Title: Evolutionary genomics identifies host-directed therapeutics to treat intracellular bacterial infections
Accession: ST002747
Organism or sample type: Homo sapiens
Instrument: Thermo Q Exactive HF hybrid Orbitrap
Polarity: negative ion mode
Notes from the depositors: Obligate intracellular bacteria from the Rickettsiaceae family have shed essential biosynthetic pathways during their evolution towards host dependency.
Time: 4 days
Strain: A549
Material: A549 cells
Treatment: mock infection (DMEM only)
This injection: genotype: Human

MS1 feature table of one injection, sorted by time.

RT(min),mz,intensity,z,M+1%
1.01,145.9416,7.7e5,-,-
1.01,187.8609,6.1e5,-,-
1.01,194.9241,3.9e5,-,-
1.01,179.9027,1.6e5,-,-
1.02,170.8707,1.2e6,-,-
1.02,136.9096,9.7e5,-,-
1.02,182.8965,9.1e5,-,-
1.02,334.8635,8.4e5,-,-
1.02,197.8896,8.0e5,-,-
1.02,172.8677,7.3e5,-,-
1.02,126.8809,5.7e5,-,-
1.02,191.9284,5.6e5,-,-
1.02,207.9185,5.5e5,-,-
1.02,147.9389,4.9e5,-,-
1.02,338.8589,4.8e5,-,-
1.02,189.8580,4.6e5,-,-
1.02,96.9696,4.0e5,-,-
1.02,103.9202,3.7e5,-,-
1.02,98.9068,3.7e5,-,-
1.02,128.8780,3.5e5,-,-
1.02,138.9067,3.0e5,-,-
1.02,240.9108,2.8e5,-,-
1.02,92.9200,2.5e5,-,-
1.02,148.9186,2.4e5,-,-
1.02,203.9366,2.3e5,-,-
1.02,321.8721,1.6e5,-,-
1.02,178.9041,1.5e5,-,-
1.02,96.9601,1.4e5,-,-
1.02,174.8648,1.3e5,-,-
1.02,100.9050,1.3e5,-,-
1.02,207.9310,1.1e5,-,-
1.02,472.8336,1.1e5,-,-
1.04,138.8600,4.0e5,-,-
1.04,134.8365,1.6e5,-,-
1.04,123.9019,1.5e5,-,-
1.04,132.8954,1.5e5,-,-
1.04,132.8399,1.5e5,-,-
1.04,180.9730,1.1e6,-,-
1.04,299.9191,1.0e6,1,14
1.04,152.0352,8.2e5,-,-
1.04,134.0472,7.8e5,-,-
1.04,104.9538,6.5e5,-,-
1.04,362.8755,6.5e5,1,27
1.04,326.9034,5.6e5,-,-
1.04,316.9478,5.6e5,-,-
1.04,128.9595,2.9e5,-,-
1.04,384.9354,2.6e5,-,-
1.04,367.9066,2.5e5,-,-
1.04,248.8871,1.7e5,-,-
1.04,233.9300,1.5e5,-,-
1.04,374.9064,1.4e5,-,-
1.04,349.8669,1.1e5,-,-
1.05,135.9709,9.5e5,-,-
1.05,187.9418,7.4e5,-,-
1.05,232.9312,5.7e5,1,17
1.05,197.0203,4.1e5,-,-
1.05,238.9317,3.0e5,-,-
1.05,229.9371,3.0e5,-,-
1.05,306.9191,2.8e5,-,-
1.05,390.8702,2.1e5,1,31
1.05,129.9757,2.0e5,-,-
1.05,101.0244,2.0e5,-,-
1.05,289.8903,2.0e5,-,-
1.05,140.9860,1.9e5,-,-
1.05,170.9441,1.8e5,-,-
1.05,68.0142,1.2e5,-,-
1.05,435.8941,1.1e5,-,-
1.05,293.1783,1.4e6,1,15
1.05,337.2055,1.8e5,-,-
1.05,151.0400,1.5e5,-,-
1.05,187.0069,1.2e5,-,-
1.06,92.9280,5.4e5,-,-
1.06,172.9913,4.4e5,-,-
1.06,109.0407,3.7e5,-,-
1.06,199.1339,2.4e5,-,-
1.06,136.0515,2.3e5,-,-
1.06,267.1602,1.4e5,-,-
1.06,281.2123,1.1e5,-,-
1.07,122.0359,3.6e5,-,-
1.07,94.9251,3.1e5,-,-
1.07,95.0251,1.9e5,-,-
1.07,119.9469,1.4e5,-,-
1.08,253.1446,7.6e5,1,15
1.08,144.0454,2.3e5,-,-
1.08,205.8396,2.0e5,-,-
1.08,106.0410,1.8e5,-,-
1.08,148.0706,1.7e5,-,-
1.08,185.0505,1.7e5,-,-
1.08,241.1446,1.7e5,-,-
1.08,209.1547,1.5e5,-,-
1.08,249.1496,1.2e5,-,-
1.08,279.1635,1.0e5,-,-
1.08,309.1737,1.1e6,-,-
1.08,155.8741,8.6e5,-,-
1.08,333.1355,5.4e5,-,-
1.08,277.1445,4.8e5,-,-
1.08,157.8719,4.1e5,-,-
1.08,130.9925,2.9e5,-,-
1.08,323.1066,2.9e5,-,-
1.08,286.8837,2.0e5,-,-
